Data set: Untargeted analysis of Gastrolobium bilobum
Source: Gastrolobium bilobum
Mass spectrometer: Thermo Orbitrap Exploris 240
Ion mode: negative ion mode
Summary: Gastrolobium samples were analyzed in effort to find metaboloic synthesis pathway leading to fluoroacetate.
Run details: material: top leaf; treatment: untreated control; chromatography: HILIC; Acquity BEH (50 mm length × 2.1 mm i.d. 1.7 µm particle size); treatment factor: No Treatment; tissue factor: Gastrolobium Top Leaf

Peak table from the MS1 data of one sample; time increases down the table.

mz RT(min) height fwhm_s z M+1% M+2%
360.0549 1.28 2.7e5 2 1 16 -
410.0515 1.28 9.1e4 2 - - -
427.1454 1.28 1.9e5 1 - - -
327.0570 1.28 1.4e5 2 - - -
308.0624 1.28 1.1e5 3 - - -
292.0675 1.29 5.6e5 2 1 14 -
59.0138 1.29 4.5e5 1 - - -
214.9178 1.29 1.7e5 2 - - -
361.0889 1.29 1.1e5 2 - - -
68.9958 1.29 9.7e4 1 - - -
199.9418 1.29 8.2e4 4 - - -
282.0387 1.29 5.4e5 2 - - -
257.0281 1.29 2.1e5 2 - - -
284.0355 1.29 2.0e5 2 - - -
201.9970 1.29 1.1e5 4 - - -
227.0588 1.29 9.4e4 6 - - -
235.9188 1.29 7.4e4 4 - - -
344.9552 1.29 7.2e4 3 - - -
465.1443 1.29 5.7e4 2 - - -
93.0079 1.29 5.1e5 18 - - -
284.9317 1.29 7.1e4 4 - - -
232.7638 1.29 6.9e4 4 - - -
105.0079 1.29 6.8e4 4 - - -
279.8580 1.29 6.7e4 2 - - -
436.0729 1.29 6.5e4 2 - - -
301.0153 1.29 5.3e5 3 - - -
206.9153 1.29 3.2e5 4 - - -
208.9124 1.29 1.2e5 3 - - -
216.9155 1.29 1.1e5 3 - - -
269.9110 1.29 1.1e5 3 - - -
311.0621 1.29 8.1e4 2 - - -
244.8891 1.29 7.1e4 4 - - -
520.1754 1.29 5.7e4 2 - - -
288.9653 1.30 4.1e5 2 - - -
365.0921 1.30 2.0e5 2 - - -
233.9358 1.30 1.6e5 4 - - -
310.9472 1.30 9.4e4 2 - - -
273.0019 1.30 1.3e5 2 - - -
388.8903 1.30 1.1e5 2 - - -
296.9308 1.30 7.3e4 3 - - -
427.1811 1.30 6.1e4 2 - - -
73.0295 1.30 3.7e5 2 - - -
274.9497 1.30 2.2e5 2 - - -
231.0122 1.30 2.0e5 2 - - -
257.9474 1.30 1.8e5 3 - - -
281.0091 1.30 6.2e4 2 - - -
374.8743 1.30 6.2e4 2 - - -
234.7615 1.30 5.6e4 4 - - -
243.0122 1.30 1.1e5 2 - - -
277.0201 1.30 8.1e4 3 - - -
172.9543 1.30 7.2e4 4 - - -
478.1569 1.31 1.9e5 1 - - -
519.1719 1.31 1.8e5 2 - - -
505.2294 1.31 6.0e4 2 - - -
297.0463 1.31 5.6e5 3 1 11 -
461.1667 1.31 2.6e5 1 - - -
242.8920 1.31 1.3e5 3 - - -
68.9958 1.31 9.5e4 2 - - -
261.9418 1.31 5.5e4 2 - - -
192.8996 1.31 2.3e5 4 - - -
433.2080 1.31 1.5e5 2 1 34 -
218.9443 1.31 7.4e4 3 - - -
283.0308 1.31 4.7e5 3 - - -
265.0201 1.31 1.1e5 3 - - -
277.8610 1.31 6.4e4 1 - - -
230.8734 1.31 6.0e4 4 - - -
451.1379 1.31 5.4e4 1 - - -
467.2134 1.32 1.1e5 1 - - -
126.9050 1.32 9.2e4 11 - - -
219.9186 1.32 8.9e4 5 - - -
297.8691 1.32 6.8e4 2 - - -
197.8080 1.32 6.8e4 2 - - -
260.9339 1.32 6.6e4 3 - - -
257.8192 1.32 3.0e5 2 - - -
161.0092 1.32 2.8e5 2 - - -
291.1351 1.32 2.7e5 1 1 18 -
228.8764 1.32 8.8e4 3 - - -
379.0157 1.32 8.4e4 1 - - -
434.1095 1.32 6.3e4 2 - - -
313.0416 1.32 5.9e4 4 - - -
159.8868 1.32 5.6e4 3 - - -
245.1296 1.32 3.3e5 1 1 19 -
185.9261 1.32 1.5e5 4 - - -
381.0313 1.32 1.3e5 2 - - -
227.8686 1.32 1.2e5 1 - - -
297.0355 1.32 1.0e5 3 - - -
263.8894 1.32 9.8e4 2 - - -
259.8161 1.32 9.1e4 3 - - -
288.9291 1.32 8.9e4 2 - - -
315.8846 1.32 6.6e4 2 - - -
547.2032 1.32 6.4e4 1 - - -
255.8222 1.32 3.0e5 2 - - -
186.0560 1.32 2.5e5 1 - - -
194.8966 1.32 8.5e4 4 - - -
229.8655 1.32 7.3e4 2 - - -
299.8662 1.32 6.7e4 1 - - -
146.0346 1.32 6.2e4 2 - - -
159.0299 1.33 2.3e5 3 - - -
252.0725 1.33 1.7e5 1 - - -
353.1091 1.33 1.5e5 3 - - -
